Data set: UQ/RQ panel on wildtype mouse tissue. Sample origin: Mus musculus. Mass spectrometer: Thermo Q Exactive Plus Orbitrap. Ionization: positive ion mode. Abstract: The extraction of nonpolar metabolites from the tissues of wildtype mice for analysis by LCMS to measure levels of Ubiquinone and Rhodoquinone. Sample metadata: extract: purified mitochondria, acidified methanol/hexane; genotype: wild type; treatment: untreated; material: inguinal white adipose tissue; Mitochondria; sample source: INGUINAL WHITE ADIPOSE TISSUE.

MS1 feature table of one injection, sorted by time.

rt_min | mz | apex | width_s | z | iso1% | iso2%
4.66 | 613.609 | 4.2e4 | 14 | - | - | -
4.67 | 804.687 | 5.7e4 | 4 | - | - | -
4.67 | 796.531 | 5.1e4 | 5 | - | - | -
4.68 | 670.411 | 4.8e4 | 5 | - | - | -
4.69 | 642.373 | 5.9e4 | 24 | - | - | -
4.69 | 606.386 | 5.3e4 | 3 | - | - | -
4.69 | 765.376 | 5.2e4 | 5 | - | - | -
4.69 | 855.331 | 4.9e4 | 5 | - | - | -
4.70 | 850.377 | 5.9e4 | 6 | - | - | -
4.70 | 756.348 | 5.5e4 | 5 | - | - | -
4.70 | 682.360 | 3.9e4 | 5 | - | - | -
4.71 | 777.573 | 5.2e4 | 3 | - | - | -
4.71 | 868.696 | 4.6e4 | 5 | - | - | -
4.71 | 743.404 | 3.7e4 | 5 | - | - | -
4.72 | 707.492 | 5.9e4 | 6 | - | - | -
4.73 | 735.532 | 4.4e4 | 6 | - | - | -
4.74 | 724.501 | 5.9e4 | 7 | - | - | -
4.74 | 600.467 | 4.4e4 | 22 | - | - | -
4.74 | 662.443 | 3.0e4 | 2 | - | - | -
4.75 | 871.698 | 5.1e4 | 3 | - | - | -
4.75 | 636.595 | 4.6e4 | 3 | - | - | -
4.75 | 611.462 | 3.6e4 | 5 | - | - | -
4.75 | 812.659 | 2.8e4 | 4 | - | - | -
4.76 | 789.633 | 5.7e4 | 5 | - | - | -
4.76 | 926.738 | 5.6e4 | 6 | - | - | -
4.76 | 753.511 | 5.0e4 | 2 | - | - | -
4.76 | 899.724 | 4.7e4 | 5 | - | - | -
4.76 | 946.744 | 4.4e4 | 9 | - | - | -
4.76 | 791.535 | 4.0e4 | 4 | - | - | -
4.76 | 932.725 | 3.7e4 | 6 | - | - | -
4.76 | 694.630 | 3.4e4 | 7 | - | - | -
4.76 | 720.656 | 3.1e4 | 6 | - | - | -
4.76 | 626.577 | 2.3e4 | 9 | - | - | -
4.76 | 980.784 | 2.1e4 | 4 | - | - | -
4.77 | 754.624 | 5.8e4 | 2 | - | - | -
4.77 | 958.737 | 5.7e4 | 6 | - | - | -
4.77 | 925.721 | 5.6e4 | 5 | - | - | -
4.77 | 852.718 | 5.0e4 | 6 | - | - | -
4.77 | 722.653 | 4.7e4 | 9 | - | - | -
4.77 | 965.707 | 4.5e4 | 7 | - | - | -
4.77 | 851.731 | 4.5e4 | 7 | - | - | -
4.77 | 957.729 | 4.3e4 | 4 | - | - | -
4.77 | 642.498 | 4.3e4 | 4 | - | - | -
4.77 | 701.522 | 4.2e4 | 4 | - | - | -
4.77 | 650.612 | 4.0e4 | 7 | 1 | 47 | -
4.77 | 951.721 | 3.7e4 | 4 | - | - | -
4.77 | 778.702 | 3.7e4 | 6 | - | - | -
4.77 | 954.776 | 3.6e4 | 14 | - | - | -
4.77 | 817.447 | 3.4e4 | 4 | - | - | -
4.77 | 810.695 | 3.3e4 | 7 | - | - | -
4.77 | 983.740 | 3.3e4 | 4 | - | - | -
4.77 | 800.653 | 2.9e4 | 3 | - | - | -
4.77 | 990.695 | 2.8e4 | 4 | - | - | -
4.77 | 851.603 | 2.6e4 | 2 | - | - | -
4.77 | 989.720 | 2.3e4 | 3 | - | - | -
4.77 | 988.780 | 2.3e4 | 9 | - | - | -
4.77 | 987.738 | 2.0e4 | 5 | - | - | -
4.77 | 924.267 | 1.6e4 | 22 | - | - | -
4.77 | 655.479 | 1.5e4 | 4 | - | - | -
4.78 | 886.717 | 6.0e4 | 5 | - | - | -
4.78 | 643.517 | 5.5e4 | 4 | - | - | -
4.78 | 846.649 | 5.5e4 | 4 | - | - | -
4.78 | 819.608 | 5.4e4 | 3 | - | - | -
4.78 | 698.592 | 5.1e4 | 4 | - | - | -
4.78 | 967.755 | 5.1e4 | 2 | 1 | 74 | -
4.78 | 774.676 | 4.8e4 | 4 | - | - | -
4.78 | 940.716 | 4.6e4 | 3 | - | - | -
4.78 | 771.649 | 4.6e4 | 4 | - | - | -
4.78 | 801.624 | 4.4e4 | 5 | - | - | -
4.78 | 961.760 | 3.9e4 | 9 | - | - | -
4.78 | 689.524 | 3.8e4 | 7 | 1 | 70 | -
4.78 | 686.551 | 3.4e4 | 3 | - | - | -
4.78 | 822.710 | 3.3e4 | 7 | - | - | -
4.78 | 684.605 | 2.7e4 | 5 | 1 | 40 | -
4.78 | 617.506 | 2.5e4 | 2 | - | - | -
4.78 | 726.618 | 2.5e4 | 3 | - | - | -
4.78 | 622.596 | 2.2e4 | 3 | 1 | 49 | -
4.78 | 639.585 | 1.8e4 | 4 | - | - | -
4.79 | 962.789 | 5.8e4 | 6 | 1 | 46 | -
4.79 | 658.500 | 5.7e4 | 4 | - | - | -
4.79 | 943.725 | 5.2e4 | 11 | - | - | -
4.79 | 927.732 | 5.1e4 | 4 | - | - | -
4.79 | 887.683 | 4.9e4 | 7 | - | - | -
4.79 | 666.612 | 4.6e4 | 4 | - | - | -
4.79 | 803.671 | 4.5e4 | 4 | - | - | -
4.79 | 781.584 | 4.4e4 | 4 | - | - | -
4.79 | 742.618 | 3.5e4 | 9 | - | - | -
4.79 | 670.519 | 3.4e4 | 5 | - | - | -
4.79 | 753.655 | 2.4e4 | 5 | - | - | -
4.79 | 662.604 | 2.1e4 | 4 | - | - | -
4.80 | 902.738 | 6.1e4 | 13 | - | - | -
4.80 | 668.608 | 6.0e4 | 4 | 1 | 61 | -
4.80 | 624.605 | 4.8e4 | 8 | - | - | -
4.80 | 780.697 | 3.8e4 | 11 | - | - | -
4.80 | 952.749 | 3.6e4 | 6 | - | - | -
4.80 | 824.700 | 3.6e4 | 4 | - | - | -
4.80 | 798.681 | 3.2e4 | 4 | - | - | -
4.80 | 724.641 | 3.1e4 | 7 | - | - | -
4.80 | 687.560 | 2.8e4 | 7 | - | - | -
4.80 | 693.651 | 2.5e4 | 9 | - | - | -
4.80 | 676.598 | 2.2e4 | 6 | - | - | -
4.80 | 648.435 | 2.2e4 | 5 | - | - | -
4.81 | 703.538 | 5.8e4 | 4 | - | - | -
4.81 | 621.419 | 5.5e4 | 3 | - | - | -
4.81 | 816.673 | 4.8e4 | 8 | 1 | 56 | -
4.81 | 875.723 | 4.6e4 | 7 | - | - | -
4.81 | 716.540 | 4.4e4 | 6 | - | - | -
4.81 | 766.511 | 3.7e4 | 5 | - | - | -
4.81 | 673.614 | 3.3e4 | 5 | - | - | -
4.81 | 630.618 | 2.9e4 | 4 | - | - | -
4.81 | 710.642 | 2.8e4 | 2 | - | - | -
4.81 | 880.740 | 2.4e4 | 5 | - | - | -
4.81 | 684.500 | 2.2e4 | 6 | - | - | -
4.81 | 714.615 | 2.2e4 | 4 | - | - | -
4.81 | 723.654 | 2.0e4 | 5 | - | - | -
4.81 | 656.519 | 1.7e4 | 8 | - | - | -
4.81 | 617.593 | 1.2e4 | 8 | - | - | -
4.82 | 651.550 | 6.0e4 | 4 | - | - | -
4.82 | 644.498 | 6.0e4 | 244 | - | - | -
4.82 | 916.707 | 5.3e4 | 8 | - | - | -
4.82 | 865.652 | 4.7e4 | 4 | - | - | -
4.82 | 640.591 | 4.3e4 | 9 | - | - | -
4.82 | 616.578 | 4.2e4 | 8 | - | - | -
4.82 | 619.531 | 3.9e4 | 5 | - | - | -
4.82 | 938.767 | 3.9e4 | 5 | - | - | -
4.82 | 727.607 | 3.5e4 | 3 | - | - | -
4.82 | 682.609 | 3.0e4 | 9 | - | - | -
4.82 | 760.554 | 2.8e4 | 7 | - | - | -
4.82 | 759.564 | 2.3e4 | 6 | - | - | -
4.82 | 774.444 | 2.0e4 | 22 | - | - | -
4.82 | 605.410 | 2.0e4 | 50 | - | - | -
4.82 | 625.600 | 1.9e4 | 5 | - | - | -
4.82 | 808.395 | 1.8e4 | 6 | - | - | -
4.83 | 631.574 | 6.0e4 | 8 | - | - | -
4.83 | 740.649 | 5.5e4 | 6 | - | - | -
4.83 | 738.649 | 5.1e4 | 6 | - | - | -
4.83 | 775.551 | 3.9e4 | 2 | - | - | -
4.83 | 807.707 | 3.7e4 | 4 | - | - | -
4.83 | 777.567 | 2.8e4 | 7 | - | - | -
4.83 | 649.609 | 2.1e4 | 7 | - | - | -
4.83 | 647.438 | 2.0e4 | 6 | - | - | -
4.83 | 767.531 | 1.8e4 | 5 | - | - | -
4.83 | 746.559 | 1.7e4 | 10 | - | - | -
4.84 | 890.684 | 5.4e4 | 6 | - | - | -
4.84 | 717.552 | 4.7e4 | 9 | - | - | -
4.84 | 739.653 | 4.5e4 | 6 | - | - | -
4.84 | 712.617 | 4.4e4 | 5 | - | - | -
4.84 | 713.625 | 3.5e4 | 7 | - | - | -
4.84 | 641.591 | 3.3e4 | 7 | - | - | -
4.84 | 872.743 | 3.3e4 | 6 | - | - | -
4.84 | 724.518 | 1.8e4 | 6 | - | - | -
4.84 | 841.514 | 1.6e4 | 4 | - | - | -
4.85 | 823.686 | 4.9e4 | 10 | 1 | 69 | -
4.85 | 847.625 | 4.7e4 | 7 | - | - | -
4.85 | 774.554 | 3.9e4 | 2 | - | - | -
4.85 | 659.474 | 3.9e4 | 2 | - | - | -
4.85 | 903.744 | 3.9e4 | 4 | - | - | -
4.85 | 660.490 | 3.7e4 | 7 | - | - | -
4.85 | 905.643 | 3.7e4 | 10 | - | - | -
4.85 | 776.556 | 3.5e4 | 7 | - | - | -
4.85 | 686.542 | 2.7e4 | 3 | - | - | -
4.85 | 719.544 | 1.9e4 | 8 | - | - | -
4.85 | 705.522 | 1.3e4 | 4 | - | - | -
4.87 | 804.699 | 5.2e4 | 8 | - | - | -
4.87 | 645.500 | 2.3e4 | 39 | - | - | -
4.87 | 701.604 | 1.6e4 | 5 | - | - | -
4.88 | 703.545 | 2.8e4 | 4 | - | - | -
4.89 | 789.616 | 4.4e4 | 6 | - | - | -
4.89 | 606.582 | 3.5e4 | 7 | - | - | -
4.89 | 698.612 | 2.5e4 | 7 | - | - | -
4.90 | 964.811 | 5.2e4 | 6 | - | - | -
4.90 | 913.706 | 5.1e4 | 4 | - | - | -
4.90 | 672.515 | 3.9e4 | 8 | - | - | -
4.90 | 957.697 | 3.0e4 | 6 | - | - | -
4.90 | 973.742 | 2.0e4 | 6 | - | - | -
4.91 | 614.631 | 5.8e4 | 6 | - | - | -
4.91 | 687.629 | 3.6e4 | 4 | 1 | 34 | -
4.91 | 968.743 | 3.1e4 | 7 | - | - | -
4.91 | 626.588 | 3.0e4 | 4 | - | - | -
4.91 | 625.593 | 3.0e4 | 3 | - | - | -
4.91 | 633.550 | 2.7e4 | 5 | - | - | -
4.91 | 694.645 | 2.6e4 | 2 | - | - | -
4.91 | 965.798 | 2.1e4 | 4 | - | - | -
4.92 | 820.734 | 5.3e4 | 7 | - | - | -
4.92 | 753.524 | 4.5e4 | 4 | - | - | -
4.92 | 959.731 | 4.4e4 | 9 | - | - | -
4.92 | 642.506 | 4.0e4 | 11 | - | - | -
4.92 | 631.560 | 3.8e4 | 5 | - | - | -
4.92 | 842.690 | 3.7e4 | 4 | - | - | -
4.92 | 630.612 | 3.4e4 | 7 | - | - | -
4.92 | 833.594 | 2.9e4 | 4 | - | - | -
4.92 | 713.642 | 2.6e4 | 6 | - | - | -
4.92 | 986.788 | 2.4e4 | 4 | - | - | -
4.92 | 985.751 | 2.2e4 | 13 | - | - | -
4.92 | 972.736 | 1.9e4 | 6 | - | - | -
4.92 | 749.543 | 1.8e4 | 4 | - | - | -
4.92 | 625.483 | 1.5e4 | 4 | - | - | -
4.93 | 898.758 | 5.0e4 | 14 | - | - | -
4.93 | 665.570 | 4.9e4 | 3 | - | - | -
4.93 | 967.725 | 3.7e4 | 9 | - | - | -
4.93 | 771.653 | 3.6e4 | 2 | - | - | -
4.93 | 671.599 | 3.5e4 | 5 | - | - | -
4.93 | 643.501 | 3.3e4 | 4 | - | - | -
4.93 | 696.640 | 3.2e4 | 8 | - | - | -
4.93 | 710.650 | 3.1e4 | 14 | - | - | -
4.93 | 760.684 | 3.0e4 | 4 | - | - | -
4.93 | 970.763 | 2.7e4 | 4 | - | - | -
4.93 | 724.650 | 2.7e4 | 12 | - | - | -
4.93 | 976.789 | 2.5e4 | 6 | - | - | -
4.93 | 796.541 | 2.2e4 | 17 | - | - | -
4.93 | 749.687 | 1.9e4 | 6 | - | - | -
4.93 | 774.254 | 1.8e4 | 2 | 3 | 118 | -
4.93 | 623.612 | 1.7e4 | 9 | - | - | -
4.93 | 637.381 | 1.5e4 | 9 | - | - | -
4.93 | 988.793 | 1.5e4 | 4 | - | - | -
4.94 | 784.654 | 4.7e4 | 5 | - | - | -
4.94 | 757.602 | 4.6e4 | 4 | 1 | 75 | -
4.94 | 692.667 | 3.9e4 | 6 | - | - | -
4.94 | 688.526 | 3.8e4 | 22 | - | - | -
4.94 | 641.504 | 3.8e4 | 4 | - | - | -
4.94 | 903.752 | 3.3e4 | 2 | - | - | -
4.94 | 824.701 | 3.0e4 | 5 | - | - | -
4.94 | 957.710 | 2.9e4 | 8 | - | - | -
4.94 | 802.666 | 2.8e4 | 7 | - | - | -
4.94 | 782.694 | 2.8e4 | 11 | - | - | -
4.94 | 742.632 | 2.6e4 | 5 | - | - | -
4.94 | 963.766 | 2.3e4 | 8 | - | - | -
4.94 | 761.677 | 1.9e4 | 3 | - | - | -
4.94 | 649.619 | 1.6e4 | 6 | - | - | -
4.94 | 776.238 | 1.6e4 | 13 | - | - | -
4.95 | 764.712 | 4.3e4 | 14 | - | - | -
4.95 | 752.654 | 3.8e4 | 6 | - | - | -
4.95 | 730.247 | 3.0e4 | 3 | - | - | -
4.95 | 753.641 | 2.6e4 | 7 | - | - | -
4.95 | 732.500 | 1.9e4 | 4 | - | - | -
4.95 | 768.111 | 1.8e4 | 4 | - | - | -
4.95 | 729.532 | 1.7e4 | 3 | - | - | -
4.95 | 781.682 | 1.5e4 | 6 | - | - | -
4.96 | 857.694 | 6.1e4 | 13 | - | - | -
4.96 | 634.618 | 6.1e4 | 7 | 1 | 50 | -
4.96 | 785.666 | 4.2e4 | 6 | 1 | 59 | -
4.96 | 901.718 | 3.9e4 | 3 | - | - | -
4.96 | 844.714 | 3.7e4 | 20 | - | - | -
4.96 | 770.640 | 3.4e4 | 5 | - | - | -
4.96 | 722.665 | 3.2e4 | 5 | - | - | -
4.96 | 731.606 | 2.8e4 | 7 | - | - | -
4.96 | 846.735 | 2.8e4 | 7 | - | - | -
4.96 | 697.631 | 2.8e4 | 12 | - | - | -
4.96 | 803.662 | 2.7e4 | 6 | - | - | -
4.96 | 790.592 | 2.3e4 | 7 | - | - | -
4.96 | 657.600 | 2.3e4 | 5 | - | - | -
4.96 | 705.510 | 1.6e4 | 7 | - | - | -
4.97 | 653.507 | 5.1e4 | 6 | - | - | -
4.97 | 736.676 | 4.1e4 | 10 | 1 | 47 | 70
4.97 | 753.402 | 3.1e4 | 3 | - | - | -
4.97 | 704.643 | 2.3e4 | 9 | - | - | -
4.97 | 797.136 | 1.8e4 | 5 | - | - | -
4.97 | 667.634 | 1.7e4 | 10 | - | - | -
4.97 | 977.755 | 1.7e4 | 4 | - | - | -
4.98 | 776.712 | 5.5e4 | 3 | - | - | -
4.98 | 818.700 | 4.9e4 | 6 | 1 | 48 | -
4.98 | 757.614 | 4.2e4 | 2 | - | - | -
4.98 | 754.649 | 3.2e4 | 6 | - | - | -
4.98 | 647.571 | 2.2e4 | 3 | - | - | -
4.98 | 661.499 | 1.8e4 | 14 | 2 | 57 | -
4.98 | 747.551 | 1.8e4 | 8 | - | - | -
4.98 | 699.596 | 1.7e4 | 3 | - | - | -
4.98 | 646.599 | 1.7e4 | 4 | - | - | -
4.98 | 665.657 | 1.6e4 | 10 | - | - | -
4.98 | 716.422 | 1.5e4 | 6 | - | - | -
4.99 | 835.743 | 5.0e4 | 12 | - | - | -
4.99 | 678.641 | 4.8e4 | 7 | 1 | 45 | -
4.99 | 610.391 | 4.0e4 | 3 | - | - | -
4.99 | 687.436 | 4.0e4 | 11 | - | - | -
4.99 | 666.641 | 3.2e4 | 17 | - | - | -
4.99 | 611.351 | 3.2e4 | 9 | - | - | -
4.99 | 778.700 | 3.0e4 | 6 | - | - | -
4.99 | 624.610 | 2.8e4 | 6 | - | - | -
4.99 | 781.695 | 2.5e4 | 9 | - | - | -
4.99 | 764.562 | 2.3e4 | 11 | - | - | -
4.99 | 705.635 | 1.7e4 | 7 | - | - | -
4.99 | 629.511 | 1.7e4 | 9 | - | - | -
4.99 | 612.347 | 1.4e4 | 5 | - | - | -
5.00 | 837.667 | 5.9e4 | 4 | - | - | -
5.00 | 876.762 | 5.3e4 | 9 | - | - | -
5.00 | 901.730 | 4.5e4 | 6 | - | - | -
5.00 | 828.683 | 4.0e4 | 12 | - | - | -
5.00 | 622.536 | 3.1e4 | 5 | - | - | -
5.00 | 693.665 | 2.2e4 | 13 | - | - | -
5.00 | 991.742 | 2.0e4 | 7 | - | - | -
5.00 | 826.156 | 2.0e4 | 6 | - | - | -
5.00 | 690.637 | 1.9e4 | 11 | - | - | -
5.00 | 735.696 | 1.8e4 | 5 | - | - | -
5.00 | 659.513 | 1.7e4 | 4 | - | - | -
5.01 | 927.722 | 6.0e4 | 12 | - | - | -
5.01 | 744.595 | 5.0e4 | 4 | - | - | -
5.01 | 800.677 | 4.8e4 | 3 | 1 | 58 | -
5.01 | 756.652 | 3.1e4 | 9 | - | - | -
5.01 | 948.739 | 2.8e4 | 4 | - | - | -
5.01 | 796.678 | 2.7e4 | 7 | - | - | -
5.01 | 765.706 | 2.4e4 | 11 | - | - | -
5.01 | 978.750 | 1.6e4 | 4 | - | - | -
5.02 | 643.616 | 4.4e4 | 6 | - | - | -
5.02 | 822.731 | 4.2e4 | 9 | - | - | -
5.02 | 964.805 | 4.0e4 | 13 | - | - | -
5.02 | 821.727 | 3.3e4 | 6 | - | - | -
5.02 | 795.709 | 3.1e4 | 6 | - | - | -
5.02 | 749.556 | 2.7e4 | 9 | - | - | -
5.02 | 696.653 | 2.7e4 | 6 | - | - | -
5.02 | 807.710 | 2.7e4 | 4 | - | - | -
5.02 | 849.748 | 2.5e4 | 6 | - | - | -
5.02 | 644.606 | 2.1e4 | 3 | 1 | 57 | 64
5.02 | 732.499 | 2.0e4 | 4 | - | - | -
5.03 | 820.713 | 6.1e4 | 3 | - | - | -
5.03 | 874.763 | 5.7e4 | 12 | 1 | 69 | -
5.03 | 725.559 | 4.8e4 | 4 | - | - | -
5.03 | 784.670 | 4.1e4 | 6 | - | - | -
5.03 | 953.722 | 4.0e4 | 6 | - | - | -
5.03 | 655.523 | 4.0e4 | 5 | - | - | -
5.03 | 960.751 | 3.5e4 | 7 | - | - | -
5.03 | 726.591 | 3.2e4 | 2 | - | - | -
5.03 | 959.702 | 2.8e4 | 9 | - | - | -
5.03 | 704.414 | 2.7e4 | 12 | - | - | -
5.03 | 963.787 | 2.6e4 | 5 | - | - | -
5.03 | 976.769 | 2.3e4 | 4 | - | - | -
5.03 | 855.176 | 2.3e4 | 4 | - | - | -
5.03 | 654.627 | 2.1e4 | 8 | - | - | -
5.03 | 758.661 | 1.8e4 | 4 | - | - | -
5.03 | 702.217 | 1.3e4 | 15 | - | - | -
5.03 | 776.702 | 1.3e4 | 3 | - | - | -
5.04 | 900.764 | 5.2e4 | 15 | - | - | -
5.04 | 902.722 | 4.9e4 | 7 | - | - | -
5.04 | 656.523 | 4.0e4 | 6 | - | - | -
5.04 | 789.608 | 3.6e4 | 9 | - | - | -
5.04 | 955.749 | 2.9e4 | 4 | - | - | -
5.04 | 659.608 | 2.2e4 | 20 | - | - | -
5.04 | 685.620 | 2.0e4 | 8 | - | - | -
5.05 | 951.695 | 6.0e4 | 6 | - | - | -
5.05 | 855.673 | 5.3e4 | 3 | - | - | -
5.05 | 969.752 | 4.9e4 | 20 | - | - | -
5.05 | 670.617 | 4.3e4 | 4 | 1 | 63 | -
5.05 | 816.656 | 3.5e4 | 12 | - | - | -
5.05 | 957.693 | 3.0e4 | 4 | - | - | -
5.05 | 716.533 | 2.9e4 | 5 | - | - | -
5.05 | 834.227 | 2.7e4 | 5 | 1 | 82 | 53
5.05 | 724.517 | 1.3e4 | 10 | - | - | -
5.06 | 732.676 | 5.4e4 | 6 | 1 | 59 | -
5.06 | 694.592 | 5.1e4 | 2 | - | - | -
5.06 | 926.734 | 4.6e4 | 6 | - | - | -
5.06 | 967.738 | 4.0e4 | 4 | - | - | -
5.06 | 762.699 | 2.3e4 | 4 | - | - | -
5.06 | 619.427 | 1.8e4 | 26 | - | - | -
5.06 | 689.518 | 1.8e4 | 4 | - | - | -
5.06 | 774.580 | 1.7e4 | 7 | - | - | -
5.06 | 651.637 | 1.5e4 | 10 | - | - | -
5.06 | 984.788 | 1.4e4 | 11 | - | - | -
5.06 | 742.530 | 1.3e4 | 3 | - | - | -
5.06 | 711.525 | 1.2e4 | 18 | - | - | -
5.07 | 667.522 | 4.1e4 | 6 | - | - | -
5.07 | 680.669 | 2.2e4 | 4 | - | - | -
5.07 | 984.273 | 1.9e4 | 15 | - | - | -
5.07 | 704.651 | 1.5e4 | 7 | - | - | -
5.08 | 724.667 | 2.8e4 | 22 | - | - | -
5.08 | 884.198 | 2.1e4 | 4 | - | - | -
5.08 | 627.574 | 1.7e4 | 7 | - | - | -
5.08 | 673.522 | 1.6e4 | 13 | - | - | -
5.09 | 968.741 | 5.8e4 | 6 | - | - | -
5.09 | 770.654 | 4.9e4 | 8 | - | - | -
5.09 | 902.740 | 4.4e4 | 4 | - | - | -
5.09 | 903.739 | 4.1e4 | 6 | - | - | -
5.09 | 949.754 | 3.9e4 | 7 | - | - | -
5.09 | 961.747 | 3.7e4 | 7 | - | - | -
5.09 | 840.704 | 3.3e4 | 2 | - | - | -
5.09 | 790.720 | 2.8e4 | 10 | - | - | -
5.09 | 975.757 | 2.7e4 | 7 | - | - | -
5.09 | 973.701 | 2.4e4 | 7 | 1 | 71 | -
5.09 | 776.583 | 2.0e4 | 6 | - | - | -
5.09 | 777.588 | 1.7e4 | 17 | - | - | -
5.09 | 823.723 | 1.7e4 | 5 | - | - | -
5.09 | 629.499 | 1.6e4 | 7 | 1 | 53 | -
5.09 | 705.648 | 1.4e4 | 7 | - | - | -
5.10 | 786.656 | 4.6e4 | 10 | - | - | -
5.10 | 605.618 | 4.5e4 | 4 | - | - | -
5.10 | 706.674 | 3.6e4 | 7 | - | - | -
5.10 | 613.627 | 3.4e4 | 5 | - | - | -
5.10 | 950.771 | 2.8e4 | 7 | - | - | -
5.10 | 680.651 | 2.6e4 | 4 | 1 | 29 | -
5.10 | 705.508 | 2.1e4 | 7 | - | - | -
5.10 | 798.688 | 2.0e4 | 4 | - | - | -
5.10 | 689.531 | 2.0e4 | 6 | - | - | -
5.10 | 982.802 | 1.4e4 | 9 | - | - | -
5.10 | 691.029 | 1.4e4 | 12 | - | - | -
5.10 | 818.471 | 1.3e4 | 10 | - | - | -
5.11 | 846.740 | 4.9e4 | 15 | 1 | 51 | -
5.11 | 739.571 | 4.7e4 | 3 | - | - | -
5.11 | 785.631 | 4.6e4 | 4 | - | - | -
5.11 | 913.218 | 2.4e4 | 6 | - | - | -
5.11 | 715.596 | 2.4e4 | 5 | - | - | -
5.11 | 762.684 | 2.2e4 | 2 | - | - | -
5.11 | 755.557 | 2.2e4 | 4 | - | - | -
